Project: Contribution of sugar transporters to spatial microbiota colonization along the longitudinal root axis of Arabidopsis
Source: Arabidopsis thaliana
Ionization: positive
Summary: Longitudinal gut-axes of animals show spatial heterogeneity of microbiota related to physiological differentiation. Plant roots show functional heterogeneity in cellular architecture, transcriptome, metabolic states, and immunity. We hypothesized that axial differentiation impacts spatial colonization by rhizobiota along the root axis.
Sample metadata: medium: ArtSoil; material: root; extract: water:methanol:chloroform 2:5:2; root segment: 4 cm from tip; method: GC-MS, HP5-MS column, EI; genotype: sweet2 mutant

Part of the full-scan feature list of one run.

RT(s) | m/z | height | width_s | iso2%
519 | 84.1 | 1.6e4 | 2 | -
519 | 126.1 | 1.3e4 | 2 | -
519 | 155.2 | 1.3e4 | 1 | -
519 | 117.0 | 6.7e4 | 2 | -
519 | 103.0 | 5.4e4 | 2 | -
519 | 218.1 | 4.0e4 | 1 | 9
519 | 204.1 | 1.8e4 | 1 | -
519 | 203.0 | 1.2e4 | 1 | -
519 | 129.1 | 1.2e4 | 2 | -
519 | 147.1 | 3.7e5 | 2 | 10
519 | 205.1 | 1.7e5 | 1 | -
519 | 177.0 | 3.3e4 | 1 | -
520 | 299.1 | 6.9e6 | 1 | 16
520 | 314.1 | 1.5e6 | 1 | 14
520 | 73.1 | 1.0e6 | 2 | 8
520 | 283.0 | 4.4e5 | 1 | 15
520 | 207.0 | 3.6e5 | 2 | 17
520 | 133.0 | 2.7e5 | 2 | -
520 | 193.0 | 2.4e5 | 2 | 23
520 | 191.0 | 2.0e5 | 2 | -
520 | 225.0 | 1.7e5 | 1 | -
520 | 211.0 | 1.7e5 | 2 | 9
520 | 135.0 | 9.5e4 | 1 | -
520 | 131.0 | 7.7e4 | 2 | -
520 | 189.0 | 6.0e4 | 1 | -
520 | 151.0 | 5.7e4 | 2 | 13
520 | 269.0 | 5.5e4 | 1 | 13
520 | 227.0 | 5.5e4 | 2 | 7
520 | 134.0 | 5.0e4 | 2 | -
520 | 221.1 | 4.7e4 | 2 | 19
520 | 115.0 | 3.8e4 | 1 | -
520 | 119.0 | 3.6e4 | 2 | -
520 | 181.0 | 3.3e4 | 2 | 25
520 | 137.0 | 2.9e4 | 1 | 10
520 | 179.0 | 2.7e4 | 2 | -
520 | 267.0 | 2.3e4 | 1 | -
520 | 121.0 | 2.3e4 | 2 | 30
520 | 253.0 | 2.3e4 | 1 | -
520 | 165.0 | 2.3e4 | 2 | -
520 | 255.0 | 2.0e4 | 1 | 13
520 | 105.0 | 1.9e4 | 2 | -
520 | 132.0 | 1.5e4 | 2 | -
520 | 163.0 | 1.5e4 | 2 | -
520 | 190.0 | 1.5e4 | 2 | -
520 | 167.0 | 1.3e4 | 2 | -
520 | 61.0 | 1.1e4 | 2 | -
520 | 313.1 | 2.6e4 | 2 | -
523 | 146.1 | 1.1e4 | 2 | -
524 | 71.1 | 2.4e4 | 2 | -
524 | 85.1 | 1.9e4 | 2 | -
528 | 71.1 | 2.3e4 | 3 | -
528 | 183.0 | 1.6e4 | 1 | -
532 | 158.1 | 1.5e4 | 1 | 7
536 | 85.1 | 1.7e4 | 2 | -
536 | 71.1 | 1.6e4 | 2 | -
541 | 174.1 | 2.9e4 | 1 | -
542 | 147.1 | 2.2e5 | 2 | 8
542 | 73.1 | 5.2e4 | 2 | -
542 | 247.1 | 2.4e4 | 1 | -
546 | 73.1 | 6.5e4 | 2 | -
546 | 341.0 | 1.2e5 | 1 | 22
546 | 429.1 | 5.8e4 | 2 | -
546 | 325.0 | 2.5e4 | 1 | 23
546 | 431.1 | 1.8e4 | 1 | 13
548 | 71.1 | 4.5e4 | 2 | -
548 | 85.1 | 3.3e4 | 2 | -
548 | 113.1 | 1.2e4 | 1 | -
549 | 131.0 | 1.2e4 | 2 | -
554 | 71.1 | 1.2e4 | 2 | -
560 | 184.0 | 1.1e4 | 2 | 7
567 | 221.1 | 1.4e4 | 2 | 17
571 | 73.1 | 6.1e4 | 2 | -
571 | 215.1 | 5.7e4 | 2 | 6
571 | 132.0 | 1.5e4 | 2 | -
571 | 82.1 | 1.2e4 | 2 | -
571 | 145.1 | 4.2e5 | 1 | -
571 | 115.1 | 3.9e5 | 2 | 9
571 | 97.1 | 3.6e5 | 1 | 4
571 | 127.1 | 2.2e5 | 2 | -
571 | 129.1 | 1.6e5 | 1 | 18
571 | 69.1 | 1.2e5 | 2 | -
571 | 111.1 | 8.5e4 | 2 | 30
571 | 109.1 | 7.9e4 | 1 | -
571 | 128.1 | 7.8e4 | 1 | -
571 | 72.1 | 4.9e4 | 2 | -
571 | 71.1 | 4.9e4 | 2 | -
571 | 83.1 | 3.7e4 | 2 | -
571 | 87.1 | 3.1e4 | 2 | 21
571 | 201.2 | 2.7e4 | 2 | 3
571 | 85.1 | 2.6e4 | 2 | -
571 | 114.1 | 2.5e4 | 2 | -
571 | 84.1 | 2.3e4 | 2 | -
571 | 95.1 | 1.7e4 | 2 | -
571 | 96.1 | 1.6e4 | 1 | -
571 | 70.1 | 1.6e4 | 2 | -
571 | 110.1 | 1.5e4 | 2 | -
576 | 193.1 | 2.9e4 | 2 | 8
576 | 149.1 | 2.3e4 | 2 | 16
576 | 119.0 | 1.8e4 | 2 | -
576 | 204.1 | 1.2e5 | 1 | 9
576 | 218.1 | 7.1e4 | 1 | 9
576 | 73.1 | 5.2e4 | 2 | -
576 | 100.0 | 1.4e4 | 1 | -
576 | 188.1 | 1.2e4 | 1 | -
579 | 156.1 | 1.3e4 | 1 | -
590 | 201.1 | 2.5e4 | 2 | 8
590 | 145.1 | 1.2e4 | 2 | -
594 | 218.1 | 5.4e4 | 1 | -
594 | 219.1 | 5.0e4 | 2 | 12
594 | 73.1 | 5.0e4 | 2 | -
594 | 117.1 | 2.8e4 | 2 | 7
594 | 291.1 | 2.1e4 | 2 | -
594 | 292.1 | 1.3e4 | 1 | -
594 | 101.0 | 1.2e4 | 2 | -
595 | 71.1 | 2.0e5 | 2 | -
595 | 85.1 | 1.5e5 | 2 | 4
595 | 99.1 | 4.5e4 | 2 | -
595 | 70.1 | 3.5e4 | 2 | -
595 | 198.2 | 3.1e4 | 2 | 2
595 | 69.1 | 2.8e4 | 2 | -
595 | 84.1 | 2.8e4 | 2 | -
595 | 127.1 | 2.7e4 | 2 | -
595 | 113.1 | 2.7e4 | 2 | -
595 | 98.1 | 2.5e4 | 2 | -
595 | 112.1 | 2.1e4 | 2 | -
595 | 126.1 | 1.9e4 | 2 | -
595 | 83.1 | 1.9e4 | 2 | -
595 | 97.1 | 1.4e4 | 2 | -
595 | 128.1 | 1.3e4 | 2 | -
595 | 155.2 | 1.3e4 | 2 | 22
595 | 141.1 | 1.9e4 | 2 | -
595 | 140.1 | 1.2e4 | 2 | -
600 | 221.1 | 7.8e4 | 2 | 12
600 | 73.1 | 5.3e4 | 2 | -
600 | 267.0 | 1.6e4 | 1 | 21
600 | 281.0 | 2.8e4 | 2 | -
600 | 355.1 | 1.7e4 | 1 | 24
602 | 201.1 | 3.1e4 | 2 | 7
602 | 145.1 | 1.3e4 | 2 | -
604 | 220.1 | 1.2e4 | 2 | 14
613 | 73.1 | 3.5e4 | 2 | -
613 | 160.1 | 3.0e4 | 2 | 6
613 | 130.0 | 1.4e4 | 2 | -
613 | 117.0 | 1.1e4 | 2 | 9
624 | 218.1 | 1.6e4 | 2 | 12
628 | 243.1 | 1.9e4 | 2 | 10
634 | 71.1 | 1.3e4 | 3 | -
634 | 85.1 | 1.1e4 | 3 | -
638 | 350.1 | 1.2e4 | 2 | 20
647 | 155.1 | 1.1e4 | 2 | 8
647 | 211.0 | 1.6e4 | 1 | 11
654 | 281.0 | 5.5e4 | 2 | 20
654 | 327.0 | 2.1e4 | 2 | 23
654 | 415.0 | 1.9e4 | 2 | 27
654 | 341.0 | 1.2e4 | 2 | 25
654 | 503.2 | 1.3e4 | 2 | -
655 | 85.1 | 1.8e4 | 3 | -
655 | 71.1 | 2.1e4 | 3 | -
655 | 73.1 | 8.6e4 | 2 | -
655 | 189.1 | 1.6e4 | 2 | -
656 | 233.1 | 3.9e4 | 2 | 10
656 | 245.1 | 2.0e4 | 2 | 12
656 | 190.1 | 1.4e4 | 2 | -
656 | 133.0 | 1.3e4 | 2 | -
656 | 191.1 | 1.1e4 | 2 | 12
661 | 174.1 | 1.5e4 | 3 | 10
662 | 73.1 | 4.5e4 | 2 | -
662 | 117.1 | 3.0e4 | 2 | 8
662 | 116.0 | 1.9e4 | 2 | -
667 | 83.1 | 8.3e4 | 2 | -
667 | 111.1 | 2.1e4 | 2 | -
667 | 159.1 | 1.5e5 | 2 | 5
667 | 73.1 | 9.1e4 | 2 | -
667 | 155.1 | 8.4e4 | 2 | 5
667 | 97.1 | 7.5e4 | 2 | 7
667 | 75.0 | 6.0e4 | 2 | -
667 | 216.1 | 5.6e4 | 2 | 7
667 | 245.2 | 5.1e4 | 2 | 7
667 | 215.1 | 5.1e4 | 2 | -
667 | 143.0 | 4.8e4 | 2 | 24
667 | 69.1 | 3.7e4 | 2 | -
667 | 117.0 | 3.3e4 | 2 | 9
667 | 139.1 | 3.2e4 | 2 | 29
667 | 231.1 | 2.3e4 | 2 | 7
667 | 213.1 | 2.1e4 | 2 | -
667 | 125.1 | 2.0e4 | 2 | -
667 | 127.1 | 1.8e4 | 2 | -
667 | 129.0 | 1.6e4 | 2 | -
667 | 229.1 | 1.3e4 | 2 | -
667 | 109.1 | 1.1e4 | 2 | -
668 | 191.0 | 1.4e4 | 2 | 10
674 | 217.1 | 1.1e4 | 2 | -
675 | 232.1 | 2.1e5 | 2 | 9
675 | 218.1 | 3.8e4 | 2 | 10
675 | 100.0 | 3.1e4 | 2 | 7
675 | 202.0 | 1.8e4 | 2 | 22
675 | 188.1 | 1.6e4 | 2 | -
675 | 73.1 | 1.1e5 | 3 | -
676 | 156.1 | 3.0e5 | 2 | 5
676 | 258.1 | 3.4e4 | 2 | 11
676 | 230.1 | 2.7e4 | 2 | -
677 | 84.1 | 2.1e4 | 2 | -
680 | 174.1 | 1.3e5 | 2 | 9
680 | 304.1 | 4.4e4 | 2 | 15
683 | 83.1 | 1.7e4 | 2 | -
683 | 173.1 | 6.0e4 | 2 | 7
683 | 73.0 | 5.6e4 | 2 | -
683 | 97.1 | 4.4e4 | 2 | 21
683 | 155.1 | 4.3e4 | 2 | -
683 | 117.0 | 3.0e4 | 2 | 9
683 | 229.1 | 2.4e4 | 2 | -
683 | 245.1 | 2.1e4 | 2 | 7
683 | 231.1 | 2.0e4 | 2 | 6
683 | 159.1 | 2.0e4 | 2 | 8
683 | 157.1 | 1.8e4 | 2 | -
683 | 213.1 | 1.7e4 | 2 | -
683 | 111.1 | 1.4e4 | 2 | 26
683 | 115.1 | 1.2e4 | 2 | -
683 | 143.0 | 1.1e4 | 2 | -
688 | 278.2 | 1.0e5 | 2 | 6
688 | 73.1 | 9.3e4 | 2 | -
688 | 207.1 | 1.4e4 | 2 | 10
688 | 263.2 | 6.1e5 | 2 | 6
691 | 239.0 | 2.3e4 | 2 | 10
691 | 342.1 | 1.4e4 | 1 | 14
697 | 221.1 | 3.0e4 | 2 | 14
701 | 217.1 | 1.2e4 | 2 | 11
707 | 383.2 | 2.2e4 | 2 | 11
707 | 363.1 | 2.0e4 | 2 | 7
708 | 148.1 | 2.4e5 | 2 | 1
708 | 174.1 | 1.1e5 | 2 | 5
708 | 133.1 | 2.0e4 | 2 | -
713 | 71.1 | 1.9e4 | 2 | -
713 | 85.1 | 1.7e4 | 2 | -
722 | 342.1 | 4.1e4 | 1 | 16
722 | 239.0 | 2.8e4 | 1 | 10
731 | 246.1 | 1.2e5 | 2 | 10
731 | 128.1 | 2.2e4 | 2 | -
731 | 156.1 | 2.0e4 | 2 | 19
731 | 230.1 | 1.3e4 | 2 | 16
741 | 174.1 | 1.6e4 | 2 | -
750 | 355.1 | 3.1e4 | 2 | 25
750 | 221.1 | 1.2e4 | 3 | 13
760 | 231.1 | 1.6e4 | 2 | 11
760 | 116.1 | 1.6e4 | 2 | -
772 | 173.1 | 2.1e4 | 2 | 10
772 | 156.1 | 1.6e4 | 2 | -
772 | 155.1 | 1.1e4 | 2 | -
774 | 268.0 | 1.3e4 | 2 | 11
775 | 277.2 | 3.9e4 | 2 | 8
775 | 292.2 | 1.8e4 | 2 | 7
778 | 97.1 | 2.0e4 | 2 | 24
782 | 204.1 | 7.1e4 | 1 | 8
782 | 217.1 | 6.4e4 | 2 | 10
782 | 73.1 | 6.4e4 | 2 | -
782 | 333.2 | 1.7e4 | 1 | -
782 | 191.1 | 1.4e4 | 2 | 12
782 | 129.0 | 1.2e4 | 2 | -
782 | 189.1 | 1.1e4 | 2 | -
795 | 203.1 | 2.5e4 | 2 | -
795 | 227.1 | 1.7e4 | 2 | -
795 | 217.1 | 2.2e5 | 2 | 10
795 | 73.1 | 1.6e5 | 2 | -
795 | 205.1 | 1.2e5 | 2 | 13
795 | 319.1 | 9.8e4 | 2 | 16
795 | 103.0 | 8.0e4 | 2 | 6
795 | 307.1 | 6.9e4 | 2 | 15
795 | 129.1 | 5.0e4 | 2 | -
795 | 189.1 | 4.7e4 | 2 | -
795 | 204.1 | 4.2e4 | 2 | -
795 | 117.0 | 2.9e4 | 2 | 13
795 | 191.0 | 2.1e4 | 2 | 11
795 | 133.0 | 2.1e4 | 2 | -
795 | 277.1 | 1.9e4 | 2 | 22
795 | 332.2 | 1.7e4 | 2 | -
795 | 243.1 | 1.6e4 | 2 | 19
795 | 317.1 | 1.4e4 | 2 | -
796 | 155.0 | 1.1e4 | 2 | -
806 | 117.0 | 1.8e4 | 2 | 12
811 | 217.1 | 1.6e4 | 2 | -
811 | 205.1 | 1.3e4 | 2 | -
812 | 299.1 | 2.5e4 | 2 | -
812 | 357.1 | 2.3e4 | 2 | 17
814 | 156.1 | 1.7e5 | 1 | 5
814 | 155.1 | 8.8e4 | 2 | -
814 | 245.1 | 5.6e4 | 2 | 9
814 | 203.1 | 2.2e4 | 2 | -
814 | 131.0 | 1.9e4 | 3 | -
814 | 128.0 | 1.5e4 | 1 | -
814 | 347.2 | 1.3e4 | 2 | 21
814 | 229.1 | 1.1e4 | 2 | -
814 | 73.1 | 9.7e4 | 2 | -
814 | 232.1 | 1.4e4 | 2 | -
815 | 217.1 | 1.4e5 | 1 | 12
815 | 450.2 | 1.3e4 | 1 | 22
833 | 355.1 | 1.2e4 | 2 | -
833 | 429.1 | 2.2e4 | 2 | 29
833 | 221.1 | 1.2e4 | 2 | 16
838 | 204.1 | 1.6e4 | 2 | 10
841 | 273.1 | 5.7e4 | 2 | 10
841 | 73.1 | 4.0e4 | 3 | -
841 | 347.1 | 1.4e4 | 2 | 18
841 | 375.1 | 1.4e4 | 2 | 17
841 | 363.1 | 1.3e4 | 2 | 17
845 | 258.2 | 4.5e4 | 2 | 6
845 | 285.2 | 1.8e4 | 2 | 7
845 | 117.0 | 1.7e4 | 2 | -
857 | 73.1 | 7.9e4 | 2 | -
857 | 173.0 | 5.3e4 | 2 | 8
857 | 157.0 | 4.2e4 | 2 | 7
857 | 316.1 | 3.8e4 | 2 | 11
857 | 245.1 | 2.3e4 | 2 | -
857 | 129.0 | 1.4e4 | 2 | -
870 | 173.0 | 1.2e4 | 2 | -
872 | 217.1 | 3.3e4 | 2 | -
872 | 103.1 | 2.7e4 | 2 | -
872 | 307.1 | 2.6e4 | 2 | 13
875 | 205.1 | 1.3e4 | 2 | -
876 | 73.1 | 7.0e4 | 2 | -
876 | 189.0 | 1.2e4 | 2 | -
876 | 331.2 | 5.3e4 | 2 | 17
876 | 188.1 | 1.8e4 | 2 | -
876 | 243.1 | 1.4e4 | 2 | -
876 | 187.1 | 1.4e4 | 2 | -
876 | 100.0 | 1.2e4 | 2 | -
876 | 431.2 | 1.4e4 | 1 | 22
876 | 446.2 | 1.4e4 | 1 | 26
877 | 217.1 | 2.8e4 | 3 | -
877 | 103.0 | 1.9e4 | 3 | -
877 | 307.1 | 2.0e4 | 2 | 14
881 | 191.1 | 1.1e4 | 2 | 12
881 | 204.1 | 2.8e4 | 3 | -
885 | 319.2 | 1.0e6 | 2 | 15
885 | 205.1 | 6.8e5 | 2 | 10
885 | 73.1 | 5.3e5 | 2 | -
885 | 147.1 | 4.8e5 | 2 | 10
885 | 160.1 | 3.5e5 | 2 | 5
885 | 217.1 | 3.1e5 | 2 | 9
885 | 103.1 | 1.2e5 | 2 | 18
885 | 157.0 | 1.2e5 | 2 | 10
885 | 129.0 | 1.0e5 | 2 | -
885 | 229.1 | 9.2e4 | 2 | -
885 | 117.0 | 8.3e4 | 2 | 9
885 | 204.1 | 7.0e4 | 2 | -
885 | 189.1 | 7.0e4 | 2 | -
885 | 133.0 | 6.6e4 | 2 | 9
885 | 291.1 | 4.1e4 | 2 | 19
885 | 307.1 | 3.9e4 | 2 | 14
885 | 191.1 | 3.9e4 | 2 | 10
885 | 231.1 | 3.7e4 | 2 | -
885 | 305.1 | 3.5e4 | 2 | -
885 | 277.1 | 3.2e4 | 2 | -
885 | 89.0 | 3.0e4 | 2 | 8
885 | 131.0 | 2.6e4 | 2 | -
885 | 130.1 | 2.4e4 | 2 | -
885 | 201.1 | 2.3e4 | 2 | -
885 | 233.1 | 2.2e4 | 2 | -
885 | 190.1 | 1.8e4 | 2 | -
885 | 163.0 | 1.7e4 | 2 | 10
885 | 365.2 | 1.6e4 | 2 | -
885 | 306.1 | 1.4e4 | 2 | -
885 | 143.0 | 1.4e4 | 2 | -
885 | 100.0 | 1.3e4 | 2 | -
885 | 300.1 | 1.2e4 | 2 | -
885 | 101.0 | 1.2e4 | 2 | -
885 | 244.1 | 1.1e4 | 2 | -
885 | 246.1 | 1.1e4 | 2 | -
885 | 177.0 | 1.1e4 | 2 | 13
885 | 364.2 | 3.2e4 | 2 | -
885 | 274.1 | 2.6e4 | 2 | 23
885 | 262.1 | 2.3e4 | 2 | 12
885 | 216.1 | 2.1e4 | 2 | -
885 | 221.1 | 1.7e4 | 2 | -
885 | 234.1 | 1.4e4 | 2 | 10
885 | 232.1 | 1.3e4 | 2 | -
885 | 374.1 | 1.2e4 | 2 | -
885 | 203.1 | 1.1e4 | 2 | -
885 | 269.1 | 1.1e4 | 2 | -
894 | 117.0 | 1.4e4 | 3 | 15
894 | 205.1 | 1.0e5 | 2 | 13
894 | 73.1 | 1.0e5 | 2 | -
894 | 160.1 | 4.3e4 | 2 | 6
894 | 103.0 | 3.4e4 | 2 | 11
894 | 157.0 | 1.8e4 | 2 | 13
894 | 129.0 | 1.8e4 | 2 | -
894 | 133.0 | 1.6e4 | 2 | -
894 | 204.1 | 1.4e4 | 2 | -
894 | 229.1 | 1.3e4 | 2 | -
894 | 189.0 | 1.1e4 | 2 | -
895 | 319.1 | 1.4e5 | 2 | 15
895 | 217.1 | 3.8e4 | 2 | -
897 | 218.1 | 1.4e4 | 2 | -
904 | 374.1 | 1.1e4 | 2 | 16
908 | 281.0 | 2.3e4 | 2 | 21
908 | 221.1 | 1.3e4 | 2 | 16
920 | 204.1 | 3.5e4 | 2 | 11
920 | 191.1 | 1.7e4 | 2 | 11
920 | 217.1 | 1.5e4 | 2 | 13
926 | 293.2 | 3.7e4 | 2 | 7
931 | 117.0 | 1.1e4 | 3 | -
